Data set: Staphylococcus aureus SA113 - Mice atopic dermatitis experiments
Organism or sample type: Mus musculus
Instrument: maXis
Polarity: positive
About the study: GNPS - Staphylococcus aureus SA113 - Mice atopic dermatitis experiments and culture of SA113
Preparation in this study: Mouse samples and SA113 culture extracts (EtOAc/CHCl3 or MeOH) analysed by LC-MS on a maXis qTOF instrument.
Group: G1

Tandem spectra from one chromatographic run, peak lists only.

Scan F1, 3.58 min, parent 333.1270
picco 167.0673: 100
picco 137.0578: 60
picco 168.0678: 14
picco 303.1154: 10
picco 315.1138: 7
picco 165.0587: 4
picco 149.0560: 3
picco 288.1023: 3
picco 169.0780: 3
picco 211.0493: 3
picco 138.0659: 3
picco 333.1277: 3
picco 271.0937: 3
picco 191.1003: 3
picco 240.0699: 3
picco 212.0738: 2
picco 283.0901: 2
picco 277.1841: 2
picco 183.0825: 2
picco 111.0405: 2
picco 251.1276: 2
picco 228.0997: 2

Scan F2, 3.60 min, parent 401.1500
picco 305.1872: 100
picco 229.1481: 90
picco 120.0807: 85
picco 167.1064: 85
picco 183.1373: 81
picco 219.1390: 80
picco 269.1028: 79
picco 399.1859: 75
picco 113.0488: 74
picco 139.0759: 74
picco 372.1542: 73
picco 383.2409: 73
picco 219.0939: 70
picco 258.2220: 70
picco 399.2382: 69
picco 214.1177: 68
picco 310.1004: 66
picco 339.2645: 65
picco 349.2047: 65
picco 193.1616: 61
picco 281.1287: 60
picco 244.0596: 59

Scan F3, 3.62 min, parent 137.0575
picco 137.0588: 100
picco 122.0351: 10
picco 94.0703: 5
picco 109.0669: 5
picco 93.0702: 4
picco 95.0845: 4

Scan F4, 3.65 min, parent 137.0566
picco 137.0558: 100
picco 122.0326: 14
picco 95.9231: 1

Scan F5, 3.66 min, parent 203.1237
picco 185.1180: 100
picco 188.1279: 72
picco 168.1182: 59
picco 139.1209: 57
picco 110.1068: 54
picco 115.1073: 54
picco 187.1337: 54
picco 188.0400: 54
picco 111.0798: 51
picco 186.0583: 51
picco 97.1024: 49
picco 157.1196: 44
picco 149.1017: 41
picco 119.0823: 38
picco 97.0664: 32

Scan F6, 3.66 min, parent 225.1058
picco 225.1096: 100
picco 161.0944: 19
picco 179.1411: 15
picco 123.0459: 14
picco 196.0992: 14
picco 141.0824: 11
picco 207.1006: 10
picco 163.1026: 10
picco 164.0754: 9
picco 165.0862: 9
picco 99.0034: 8
picco 179.0338: 8
picco 154.1019: 8
picco 207.1354: 4
picco 127.0688: 4
picco 197.0992: 3
picco 167.0657: 3

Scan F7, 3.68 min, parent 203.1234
picco 185.1145: 100
picco 116.0755: 71
picco 105.0689: 67
picco 140.1147: 67
picco 139.1109: 66
picco 97.0993: 61
picco 187.1170: 54

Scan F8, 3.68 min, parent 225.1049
picco 165.0984: 100
picco 139.0779: 84
picco 127.1074: 77
picco 163.1120: 70
picco 207.1095: 65
picco 173.9944: 63
picco 191.1042: 61
picco 137.0958: 60
picco 181.0774: 57
picco 197.0445: 57
picco 169.0868: 17

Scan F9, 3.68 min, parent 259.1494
picco 203.1219: 100
picco 175.0980: 88
picco 191.1086: 74
picco 185.0883: 70
picco 225.0254: 64
picco 166.1248: 61
picco 229.0794: 58
picco 204.0835: 56
picco 240.1496: 53
picco 231.0760: 48
picco 257.2531: 42
picco 241.0753: 41
picco 241.1698: 41
picco 107.0829: 39
picco 209.1138: 38
picco 223.1240: 38
picco 241.1113: 38
picco 240.1710: 36
picco 155.0722: 35
picco 199.1234: 35
picco 160.1229: 33
picco 243.1166: 33

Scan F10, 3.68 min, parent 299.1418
picco 255.1674: 100
picco 247.0795: 90
picco 297.1065: 86
picco 257.2576: 81
picco 133.0710: 76
picco 247.0954: 75
picco 185.1120: 69
picco 281.1834: 66
picco 222.0285: 63
picco 241.1673: 63
picco 123.1001: 60
picco 95.0441: 59
picco 211.0553: 57
picco 283.1538: 55
picco 169.0748: 53
picco 279.1553: 53
picco 173.1347: 49
picco 206.1210: 48
picco 133.0996: 46
picco 222.1298: 46
picco 252.0758: 46
picco 297.1818: 46

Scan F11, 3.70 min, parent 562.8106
picco 344.1815: 100
picco 227.1045: 41
picco 118.0847: 36
picco 199.1428: 30
picco 455.2662: 29
picco 171.1477: 29
picco 342.1796: 25
picco 245.1275: 20
picco 199.1166: 16
picco 472.2498: 13
picco 246.1324: 13
picco 463.7465: 12
picco 427.2703: 11
picco 338.1410: 11
picco 472.2940: 11
picco 343.1941: 10
picco 345.1880: 10
picco 247.1318: 10
picco 173.0918: 9
picco 358.2204: 9
picco 217.1257: 9
picco 556.3480: 9

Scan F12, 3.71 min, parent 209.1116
picco 209.1127: 100
picco 133.1020: 20
picco 105.0290: 11
picco 107.0823: 11
picco 177.0228: 10
picco 149.0565: 10
picco 145.0678: 9
picco 191.0628: 9
picco 123.0795: 7
picco 193.1618: 7
picco 95.0505: 5

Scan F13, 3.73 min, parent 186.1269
picco 163.1147: 100
picco 143.9551: 12
picco 145.1012: 11
picco 181.1200: 11
picco 146.0939: 9
picco 127.0918: 9
picco 170.0837: 9
picco 167.0970: 7
picco 99.0449: 7
picco 163.0044: 6
picco 169.0896: 6
picco 181.9469: 6
picco 125.0574: 6
picco 128.0822: 6
picco 157.0230: 5
picco 164.1134: 4

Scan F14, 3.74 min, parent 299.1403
picco 299.1443: 100
picco 257.2476: 12
picco 125.0905: 8
picco 297.1761: 8
picco 258.2592: 7
picco 155.0476: 7
picco 293.0804: 7
picco 109.0996: 7
picco 103.0565: 7
picco 193.1126: 6
picco 263.1776: 6
picco 144.1072: 6
picco 99.0362: 6
picco 241.1782: 6
picco 235.1711: 6
picco 297.1237: 5
picco 181.0468: 5
picco 239.2376: 5
picco 179.1084: 5
picco 209.0780: 5
picco 271.0930: 5
picco 107.0430: 4

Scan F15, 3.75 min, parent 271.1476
picco 176.1482: 100
picco 105.0704: 91
picco 253.1489: 89
picco 125.0884: 86
picco 257.0776: 68
picco 97.0631: 67
picco 269.1719: 66
picco 170.1070: 58
picco 203.0176: 58
picco 213.0862: 54
picco 237.1473: 54
picco 211.0891: 51
picco 151.1095: 47
picco 143.0351: 42
picco 211.1517: 28
picco 158.9090: 24

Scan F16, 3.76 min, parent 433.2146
picco 307.1699: 100
picco 107.0468: 30
picco 361.1776: 30
picco 308.1689: 28
picco 349.1865: 24
picco 187.1122: 19
picco 213.1294: 12
picco 379.1911: 12
picco 399.2007: 8
picco 173.0956: 8
picco 173.0613: 8
picco 173.1265: 6
picco 244.0984: 6
picco 185.0585: 6
picco 245.1342: 6
picco 380.1904: 6
picco 283.1523: 6
picco 350.1844: 6
picco 133.0632: 6
picco 349.1467: 6
picco 308.0824: 6
picco 235.0285: 6

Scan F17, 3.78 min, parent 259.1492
picco 203.1241: 100
picco 157.0846: 88
picco 149.0959: 73
picco 170.1044: 57
picco 241.1432: 56
picco 97.0818: 42
picco 183.0520: 42
picco 215.1181: 40
picco 257.2233: 40
picco 241.1118: 39
picco 101.0577: 38
picco 225.1149: 38
picco 243.1618: 38
picco 193.1532: 37
picco 131.0703: 36
picco 257.1870: 34
picco 125.0964: 32
picco 194.0646: 30
picco 97.1013: 26
picco 213.1129: 15
picco 173.0838: 14

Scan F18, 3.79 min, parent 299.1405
picco 125.0870: 100
picco 193.0867: 94
picco 137.0956: 84
picco 165.0598: 81
picco 239.2387: 80
picco 211.0666: 78
picco 251.1252: 77
picco 137.0661: 76
picco 170.1640: 73
picco 155.1028: 72
picco 183.0786: 72
picco 234.0876: 65
picco 201.0924: 63
picco 168.0777: 61
picco 237.0830: 61
picco 97.0639: 59
picco 99.0405: 59
picco 185.0182: 58
picco 265.1816: 56
picco 281.1523: 56
picco 283.2171: 56
picco 283.2647: 56

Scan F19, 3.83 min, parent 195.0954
picco 195.0983: 100
picco 93.0681: 9
picco 135.0726: 7
picco 150.0870: 7
picco 101.0613: 5
picco 177.1255: 5
picco 139.1474: 3

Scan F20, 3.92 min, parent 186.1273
picco 163.1135: 100
picco 186.1300: 81
picco 83.0845: 15
picco 145.1037: 15
picco 182.1273: 13
picco 163.0888: 11
picco 157.1264: 10
picco 101.0375: 8
picco 167.1494: 8
picco 141.0863: 7
picco 98.9406: 7
picco 131.9755: 6
picco 164.1237: 6
picco 146.9543: 6
picco 127.1029: 6
picco 84.9566: 5
picco 167.1085: 5
picco 109.0601: 5
picco 127.0885: 4

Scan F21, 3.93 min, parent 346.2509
picco 311.2223: 100
picco 293.2141: 61
picco 346.2498: 45
picco 309.1750: 44
picco 294.1802: 34
picco 275.2042: 30
picco 312.2202: 29
picco 291.1996: 26
picco 203.1310: 24
picco 207.1384: 24
picco 330.1356: 24
picco 307.1279: 23
picco 193.1022: 22
picco 313.0706: 21
picco 97.0647: 19
picco 155.1075: 19
picco 248.1197: 19
picco 313.2040: 18
picco 299.0622: 18
picco 309.1188: 18
picco 309.2177: 18
picco 119.0890: 18

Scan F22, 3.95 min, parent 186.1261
picco 163.1155: 100
picco 186.1300: 76
picco 181.1277: 30
picco 139.0716: 17
picco 145.1036: 17
picco 111.0834: 15
picco 89.0408: 11
picco 169.0845: 11
picco 93.0323: 10
picco 127.0757: 10
picco 168.0983: 9
picco 181.0070: 8
picco 169.1248: 8
picco 97.0646: 8
picco 127.0924: 8
picco 164.1187: 7
picco 175.0764: 7
picco 107.0848: 7
picco 170.0593: 7
picco 181.9463: 7
picco 118.9689: 6
picco 145.0841: 2

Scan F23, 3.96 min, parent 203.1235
picco 102.0574: 100
picco 185.1121: 86
picco 101.0210: 79
picco 111.0768: 75
picco 159.1157: 68
picco 157.0729: 58
picco 157.1220: 51
picco 143.0330: 49
picco 93.0707: 47
picco 139.0754: 38
picco 186.1192: 37
picco 167.1143: 33

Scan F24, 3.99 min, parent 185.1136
picco 163.1160: 100
picco 157.0880: 63
picco 139.0774: 45
picco 127.0915: 44
picco 157.1213: 43
picco 111.0782: 38
picco 145.1034: 35
picco 129.0899: 19
picco 161.9744: 15
picco 87.0793: 14
picco 93.0781: 12
picco 115.1034: 11
picco 91.0525: 11
picco 83.0821: 11
picco 97.0713: 11
picco 125.0426: 9
picco 92.0561: 9
picco 139.1172: 8
picco 157.0668: 8
picco 93.0634: 8

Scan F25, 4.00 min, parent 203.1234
picco 203.1265: 100
picco 185.1161: 18
picco 139.0751: 12
picco 157.1223: 10
picco 146.0826: 5
picco 158.0938: 5
picco 175.1042: 4
picco 111.0836: 4
picco 157.0772: 3
picco 121.0695: 3
picco 157.0996: 3

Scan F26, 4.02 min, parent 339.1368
picco 167.0685: 100
picco 337.2000: 74
picco 224.1342: 22
picco 337.1674: 17
picco 113.0623: 17
picco 223.1338: 16
picco 101.0611: 15
picco 255.1710: 15
picco 303.1904: 15
picco 337.1160: 15
picco 168.0762: 13
picco 321.1642: 13
picco 141.0491: 12
picco 261.2172: 11
picco 223.0463: 8
picco 95.0482: 8
picco 219.1442: 7
picco 297.1136: 7
picco 249.1511: 7
picco 263.1609: 7
picco 235.1313: 6
picco 250.1161: 6

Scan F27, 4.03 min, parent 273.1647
picco 189.1139: 100
picco 217.1440: 70
picco 135.0804: 38
picco 125.0895: 31
picco 218.1472: 31
picco 171.1000: 26
picco 123.0789: 25
picco 93.0664: 25
picco 97.1034: 24
picco 200.1354: 23
picco 191.1528: 21
picco 199.1415: 20
picco 255.1128: 18
picco 107.0833: 17
picco 255.0966: 17
picco 227.1291: 16
picco 271.0585: 16
picco 171.1449: 15
picco 190.1004: 13
picco 193.0647: 13
picco 239.1690: 12
picco 255.1523: 11

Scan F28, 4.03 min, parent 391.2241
picco 373.2230: 100
picco 217.1389: 47
picco 245.1351: 47
picco 218.1481: 45
picco 262.1214: 43
picco 231.1246: 39
picco 355.2111: 37
picco 232.1252: 30
picco 213.1086: 29
picco 97.1004: 26
picco 203.1236: 25
picco 157.0853: 18
picco 246.1456: 17
picco 227.1321: 16
picco 204.1318: 16
picco 85.0991: 15
picco 163.1537: 15
picco 145.0528: 13
picco 195.0823: 12
picco 334.1728: 12
picco 389.1895: 12
picco 317.1021: 11

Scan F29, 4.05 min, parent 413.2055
picco 413.2106: 100
picco 411.1944: 16
picco 293.2085: 10
picco 125.0922: 9
picco 147.0879: 8
picco 209.0757: 8
picco 271.1024: 7
picco 377.2267: 7
picco 167.0665: 7
picco 379.2469: 7
picco 397.2530: 6
picco 200.1207: 6
picco 395.2037: 6
picco 177.0889: 5
picco 239.0819: 5
picco 253.1474: 5
picco 331.2717: 5
picco 133.1066: 5
picco 240.0625: 5
picco 323.1871: 5
picco 375.2130: 5
picco 214.1203: 5

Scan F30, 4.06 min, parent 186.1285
picco 163.1165: 100
picco 186.1303: 94
picco 127.0941: 37
picco 181.1276: 29
picco 145.1074: 22
picco 167.1056: 18
picco 167.1473: 13
picco 128.9594: 11
picco 121.0669: 10
picco 147.1017: 10
picco 75.0274: 9
picco 167.0865: 8
picco 131.0025: 8
picco 164.1111: 8
picco 145.0612: 7
picco 143.0902: 7
picco 149.1307: 7
picco 103.0582: 6
picco 89.0417: 6

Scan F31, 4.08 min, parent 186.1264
picco 163.1132: 100
picco 186.1252: 44
picco 145.1044: 23
picco 181.1220: 18
picco 89.0372: 12
picco 143.0907: 9
picco 164.1087: 9
picco 167.1135: 8
picco 95.0765: 8
picco 145.0746: 7
picco 146.0963: 6
picco 86.0324: 6
picco 127.0952: 6
picco 103.0237: 5
picco 152.1298: 5

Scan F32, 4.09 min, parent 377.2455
picco 359.2424: 100
picco 217.1410: 54
picco 285.2068: 29
picco 341.1888: 21
picco 313.2046: 20
picco 360.2444: 20
picco 218.1505: 19
picco 375.1859: 16
picco 360.2131: 14
picco 121.0633: 12
picco 97.1033: 11
picco 187.1184: 11
picco 217.1068: 11
picco 343.2580: 11
picco 95.0812: 10
picco 188.0861: 10
picco 287.2183: 10
picco 359.1766: 10
picco 295.1878: 9
picco 212.1405: 9
picco 323.2015: 9
picco 215.0881: 8

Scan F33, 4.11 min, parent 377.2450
picco 217.1442: 100
picco 359.2319: 33
picco 313.1937: 31
picco 273.1035: 29
picco 193.1649: 14
picco 109.0997: 14
picco 341.2372: 13
picco 219.1776: 13
picco 255.0807: 13
picco 361.2621: 12
picco 185.1073: 12
picco 211.1315: 12
picco 237.1086: 11
picco 285.1472: 11
picco 275.1300: 11
picco 285.0787: 10
picco 239.1684: 10
picco 180.0370: 10
picco 223.0257: 10
picco 274.1128: 10
picco 196.0537: 10
picco 314.2131: 10

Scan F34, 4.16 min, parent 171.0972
picco 171.1010: 100
picco 125.0957: 25
picco 111.0420: 23
picco 99.0429: 21
picco 137.0837: 16
picco 153.0841: 15
picco 125.0579: 14
picco 107.0864: 13
picco 135.0792: 13

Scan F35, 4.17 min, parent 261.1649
picco 197.1169: 100
picco 243.1602: 54
picco 151.0742: 51
picco 123.0757: 19
picco 215.1268: 12
picco 244.1668: 9
picco 152.0770: 7
picco 225.1086: 4
picco 198.1033: 4
picco 245.1404: 4
picco 133.0681: 4
picco 198.1228: 4
picco 242.1887: 4
picco 187.1321: 4
picco 114.0630: 4
picco 213.9757: 4
picco 105.0711: 3
picco 127.0759: 3
picco 225.1607: 3
picco 245.1705: 3
picco 196.8037: 3
picco 241.1421: 3

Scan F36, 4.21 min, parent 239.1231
picco 239.1218: 100
picco 163.0725: 75
picco 105.0290: 28
picco 117.0898: 16
picco 101.0582: 9
picco 193.0875: 7
picco 158.8941: 7
picco 223.1632: 7
picco 163.0471: 6
picco 203.1466: 6
picco 118.0860: 3
picco 170.9126: 2
picco 165.0144: 2

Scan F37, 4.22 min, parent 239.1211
picco 163.0745: 100
picco 164.0773: 15
picco 105.0331: 12
picco 193.0789: 10
picco 117.0854: 6
picco 221.1566: 4
picco 181.1220: 4
picco 165.0170: 3
picco 217.0377: 3
picco 194.1171: 3
picco 135.1225: 3
picco 220.1378: 3
picco 221.0927: 3
picco 113.0543: 2
picco 127.1086: 2

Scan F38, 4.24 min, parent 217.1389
picco 99.0815: 100
picco 171.1001: 38
picco 171.1393: 21
picco 217.1390: 15
picco 172.1448: 9
picco 107.0931: 7
picco 125.0916: 7
picco 141.0972: 6
picco 195.0611: 6
picco 97.0966: 6
picco 183.1012: 6
picco 201.0959: 6
picco 100.0826: 5
picco 198.1124: 5
picco 149.1300: 5
picco 200.0949: 5
picco 108.0909: 5
picco 170.9734: 4
picco 172.1064: 4
picco 175.1142: 4
picco 193.0071: 2

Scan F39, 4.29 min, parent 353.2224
picco 351.2104: 100
picco 177.1181: 74
picco 141.1255: 65
picco 262.1537: 64
picco 159.0612: 54
picco 111.1189: 51
picco 204.1153: 50
picco 219.0576: 48
picco 314.8857: 47
picco 335.1824: 46
picco 351.1650: 38
picco 232.1035: 37
picco 351.1347: 37
picco 292.1156: 36
picco 261.0578: 34
picco 273.1699: 34
picco 203.1031: 30
picco 206.8218: 29
picco 289.1424: 28
picco 317.6989: 12

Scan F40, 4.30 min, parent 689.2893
picco 689.2988: 100
picco 427.2288: 10
picco 377.1877: 7
picco 291.1663: 6
picco 199.1311: 6
picco 391.2087: 6
picco 657.3589: 6
picco 127.0723: 5
picco 337.1975: 5
picco 286.0937: 5
picco 295.0953: 5
picco 184.0543: 5
picco 635.3260: 5
picco 278.1991: 5
picco 303.1353: 5
picco 137.0969: 5
picco 332.1242: 5
picco 356.2420: 5
picco 135.0416: 4
picco 537.2195: 4
picco 181.0808: 4
picco 269.1855: 4

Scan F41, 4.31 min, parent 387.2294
picco 189.1090: 100
picco 245.1409: 54
picco 385.2618: 44
picco 135.0808: 41
picco 199.1299: 40
picco 190.1089: 39
picco 231.1711: 37
picco 97.1015: 37
picco 237.0865: 36
picco 107.0513: 35
picco 238.1113: 35
picco 125.0913: 33
picco 183.0596: 33
picco 177.1223: 32
picco 179.0879: 30
picco 326.1827: 30
picco 211.1301: 28
picco 235.1320: 28
picco 253.1366: 28
picco 137.0584: 28
picco 149.1313: 28
picco 285.0989: 27

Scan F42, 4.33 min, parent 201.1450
picco 201.1465: 100
picco 127.1093: 16
picco 141.0515: 14
picco 165.0883: 13
picco 183.0970: 11
picco 184.0929: 10
picco 146.1237: 7
picco 155.1052: 7
picco 185.1540: 5
picco 191.1795: 5

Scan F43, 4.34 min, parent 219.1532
picco 201.1483: 100
picco 127.1114: 61
picco 202.1497: 22
picco 157.1008: 11
picco 112.1234: 11
picco 183.1031: 10
picco 135.0753: 10
picco 109.0823: 8
picco 219.1562: 8
picco 81.0724: 8
picco 148.0813: 7
picco 201.1049: 7
picco 109.1025: 6
picco 217.1196: 6
picco 128.1116: 5
picco 165.0867: 4
picco 213.1766: 4
picco 201.9200: 2

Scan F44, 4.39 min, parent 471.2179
picco 471.2225: 100
picco 273.0997: 48
picco 291.1082: 42
picco 255.0916: 23
picco 239.1246: 20
picco 469.2499: 11
picco 227.0613: 9
picco 161.1290: 9
picco 292.1121: 9
picco 255.1533: 8
picco 245.0665: 8
picco 187.0727: 8
picco 271.1379: 7
picco 405.1729: 7
picco 189.0979: 7
picco 101.0497: 7
picco 185.0959: 7
picco 253.1003: 6
picco 455.2552: 6
picco 97.1064: 6
picco 252.1340: 6
picco 361.1937: 6

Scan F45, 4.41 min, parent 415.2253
picco 415.2308: 100
picco 189.1117: 18
picco 171.1022: 17
picco 227.1352: 16
picco 125.0964: 11
picco 413.2485: 6
picco 97.1047: 5
picco 393.7483: 5
picco 167.1024: 5
picco 102.0400: 4
picco 172.1066: 4
picco 183.1466: 4
picco 227.0313: 4
picco 95.0878: 4
picco 228.1429: 4
picco 399.2314: 4
picco 242.1352: 4
picco 249.1015: 4
picco 297.1902: 4
picco 228.1200: 4
picco 261.1486: 3
picco 382.1998: 3

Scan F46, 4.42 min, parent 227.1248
picco 227.1264: 100
picco 114.0808: 25
picco 121.0998: 21
picco 189.1160: 20
picco 125.0990: 20
picco 129.0963: 20
picco 167.1135: 18
picco 221.1386: 18
picco 211.1355: 17
picco 128.1156: 13
picco 182.1140: 10
picco 101.1281: 9
picco 188.1938: 6
picco 107.0850: 6
picco 209.1179: 4

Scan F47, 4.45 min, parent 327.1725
picco 327.1747: 100
picco 93.0673: 10
picco 325.1504: 10
picco 179.0667: 8
picco 133.0969: 8
picco 99.0440: 8
picco 121.0644: 7
picco 266.1825: 7
picco 249.1885: 7
picco 269.1429: 7
picco 291.1486: 7
picco 251.1634: 7
picco 119.0902: 6
picco 269.0701: 6
picco 163.0296: 6
picco 211.1287: 6
picco 297.1083: 6
picco 309.1968: 6
picco 295.9456: 6
picco 261.1849: 6
picco 173.1280: 5
picco 269.1753: 5

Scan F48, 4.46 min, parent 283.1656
picco 107.0480: 100
picco 189.1260: 61
picco 167.0645: 14
picco 163.1008: 11
picco 265.2516: 11
picco 190.1170: 10
picco 281.1772: 10
picco 281.1422: 10
picco 134.0642: 9
picco 108.0562: 9
picco 183.1324: 9
picco 264.1662: 8
picco 247.2255: 8
picco 157.0816: 8
picco 153.1228: 7
picco 264.2190: 7
picco 237.1462: 7
picco 175.1127: 7
picco 255.0829: 7
picco 265.1630: 6
picco 261.0305: 4

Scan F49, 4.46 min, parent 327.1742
picco 327.1755: 100
picco 273.1805: 13
picco 325.1567: 9
picco 221.1205: 8
picco 215.1309: 8
picco 291.1974: 8
picco 119.0815: 8
picco 280.1873: 7
picco 189.1279: 7
picco 177.1048: 7
picco 193.1316: 7
picco 283.1865: 7
picco 293.2190: 7
picco 183.1226: 6
picco 245.0656: 6
picco 213.1230: 6
picco 229.1584: 6
picco 155.1034: 6
picco 241.0775: 5
picco 293.1670: 5
picco 269.1217: 5
picco 310.1937: 5

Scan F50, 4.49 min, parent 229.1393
picco 175.1491: 100
picco 211.1281: 76
picco 173.1156: 54
picco 193.1847: 39
picco 99.9423: 37
picco 212.0473: 35
picco 215.1041: 33
picco 171.0979: 32
picco 151.0744: 31
picco 119.0831: 31
picco 153.0925: 29
picco 211.1727: 29
picco 186.9802: 28
picco 193.9757: 27
picco 210.1509: 27
picco 176.1522: 26
picco 137.0932: 24
picco 227.1209: 22
picco 147.1144: 21
picco 175.1264: 19
picco 113.0943: 18
picco 210.1740: 16

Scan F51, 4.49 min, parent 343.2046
picco 343.2038: 100
picco 193.1225: 25
picco 163.0766: 14
picco 309.2452: 13
picco 165.1258: 11
picco 297.1682: 11
picco 182.0640: 11
picco 111.0853: 10
picco 113.0993: 9
picco 125.0988: 9
picco 325.2030: 9
picco 283.1464: 8
picco 226.1093: 8
picco 311.2154: 7
picco 325.1669: 7
picco 281.1750: 6
picco 311.0862: 6
picco 195.1352: 6
picco 163.1082: 5
picco 312.2092: 4

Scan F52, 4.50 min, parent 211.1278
picco 211.1293: 100
picco 193.1288: 33
picco 109.1024: 28
picco 119.0916: 28
picco 182.0988: 15
picco 149.0612: 14
picco 209.0784: 11
picco 193.1006: 9

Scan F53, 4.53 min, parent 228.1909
picco 228.1929: 100
picco 193.1609: 30
picco 211.1704: 27
picco 175.1486: 21
picco 109.1011: 21
picco 209.1515: 16
picco 111.1106: 11
picco 109.0700: 10
picco 181.1498: 10
picco 139.0744: 9
picco 182.1240: 8
picco 193.1366: 8
picco 95.0544: 8
picco 95.0812: 8
picco 125.0933: 8
picco 127.0764: 7
picco 147.1196: 7
picco 83.0852: 7
picco 210.1435: 7
picco 218.8470: 7
picco 111.0797: 6
picco 176.1525: 5

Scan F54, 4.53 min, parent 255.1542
picco 227.1253: 100
picco 255.1575: 36
picco 111.0446: 26
picco 181.1113: 26
picco 121.0884: 24
picco 178.1681: 23
picco 231.0883: 22
picco 147.1103: 21
picco 147.0863: 20
picco 151.1150: 20
picco 135.1124: 19
picco 164.1145: 19
picco 195.1281: 19
picco 171.1025: 18
picco 170.0698: 15
picco 192.1162: 14
picco 221.0844: 14
picco 177.0897: 14
picco 239.1222: 13
picco 135.0730: 12
picco 153.1262: 8

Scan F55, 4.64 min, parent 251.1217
picco 193.1204: 100
picco 193.0846: 70
picco 133.0958: 64
picco 191.0637: 59
picco 233.0740: 58
picco 215.1324: 51
picco 217.1244: 49
picco 235.0880: 49
picco 229.0451: 47
picco 168.1414: 39
picco 248.8302: 26

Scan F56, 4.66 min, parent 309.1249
picco 293.2155: 100
picco 141.0908: 86
picco 91.0596: 84
picco 307.1845: 82
picco 292.1907: 73
picco 183.1080: 72
picco 227.1345: 72
picco 158.0546: 70
picco 92.8982: 69
picco 111.0757: 67
picco 262.1830: 66
picco 275.2025: 66
picco 127.1049: 65
picco 291.1367: 65
picco 118.9586: 61
picco 221.0930: 56
picco 195.0606: 52
picco 251.1326: 51
picco 101.0572: 48
picco 172.1174: 48
picco 205.1210: 48
picco 249.1155: 40

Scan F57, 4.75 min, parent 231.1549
picco 203.1267: 100
picco 185.1558: 94
picco 214.1086: 65
picco 93.0679: 60
picco 213.1788: 58
picco 213.1490: 55
picco 167.1087: 48
picco 171.1017: 44
picco 186.1166: 44
picco 203.1024: 40
picco 149.0967: 38
picco 121.0923: 37
picco 127.0069: 28
picco 213.9364: 13

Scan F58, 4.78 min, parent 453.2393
picco 451.2333: 100
picco 451.2661: 93
picco 253.1407: 68
picco 227.1277: 62
picco 220.1405: 59
picco 211.1014: 57
picco 263.1597: 57
picco 191.1167: 56
picco 209.0948: 56
picco 159.1148: 46
picco 303.1603: 45
picco 229.1356: 44
picco 231.0975: 44
picco 243.1611: 44
picco 209.1150: 42
picco 246.1352: 42
picco 351.2145: 42
picco 321.3479: 41
picco 434.2670: 41
picco 254.1524: 40
picco 269.1169: 40
picco 197.1313: 39

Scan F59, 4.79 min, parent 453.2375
picco 453.2393: 100
picco 451.2539: 19
picco 245.1356: 13
picco 451.3105: 8
picco 224.0845: 7
picco 239.1239: 6
picco 209.0921: 6
picco 415.2482: 6
picco 267.1146: 6
picco 227.1345: 5
picco 445.3926: 5
picco 253.1475: 5
picco 191.1439: 5
picco 221.1127: 5
picco 163.0373: 5
picco 225.1095: 5
picco 275.1623: 5
picco 384.1872: 5
picco 171.1009: 5
picco 209.1194: 5
picco 312.1920: 5
picco 451.1239: 5

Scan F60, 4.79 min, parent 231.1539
picco 139.1108: 100
picco 185.1478: 87
picco 121.0959: 65
picco 203.1272: 59
picco 107.0853: 52
picco 149.0927: 51
picco 195.1372: 51
picco 187.1292: 46
picco 215.1463: 45
picco 111.1143: 43
picco 93.0649: 42
picco 213.1471: 35

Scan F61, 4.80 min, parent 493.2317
picco 305.1373: 100
picco 211.0969: 55
picco 241.1160: 54
picco 249.1096: 53
picco 183.1094: 51
picco 473.2746: 51
picco 245.1433: 49
picco 491.2679: 48
picco 491.2122: 47
picco 490.2746: 47
picco 175.1451: 41
picco 456.2095: 36
picco 279.2314: 34
picco 255.1213: 32
picco 221.1090: 31
picco 305.8407: 29
picco 303.1978: 28
picco 417.2421: 28
picco 301.1483: 27
picco 307.2000: 27
picco 115.0745: 26
picco 348.1756: 26

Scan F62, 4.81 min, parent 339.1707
picco 337.2017: 100
picco 132.0887: 24
picco 97.0572: 23
picco 248.0702: 21
picco 250.1893: 20
picco 275.1394: 17
picco 303.2318: 17
picco 215.1329: 17
picco 283.1676: 17
picco 167.0591: 17
picco 323.2407: 17
picco 337.1464: 17
picco 259.1641: 16
picco 221.1156: 16
picco 337.1048: 16
picco 236.1738: 16
picco 165.0504: 15
picco 295.1351: 12
picco 279.1463: 12
picco 243.2193: 12
picco 155.1068: 10
picco 229.0689: 10

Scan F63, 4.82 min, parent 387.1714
picco 105.0699: 100
picco 106.0738: 12
picco 122.0686: 9
picco 329.2354: 7
picco 369.2600: 6
picco 129.0622: 6
picco 248.1877: 6
picco 147.0691: 6
picco 85.0297: 6
picco 141.0889: 5
picco 287.1396: 5
picco 385.2238: 5
picco 96.0481: 5
picco 99.0440: 5
picco 353.2704: 5
picco 93.0686: 5
picco 371.2142: 4
picco 104.9964: 4
picco 121.0484: 4
picco 175.0619: 4
picco 257.1587: 4
picco 323.1765: 4
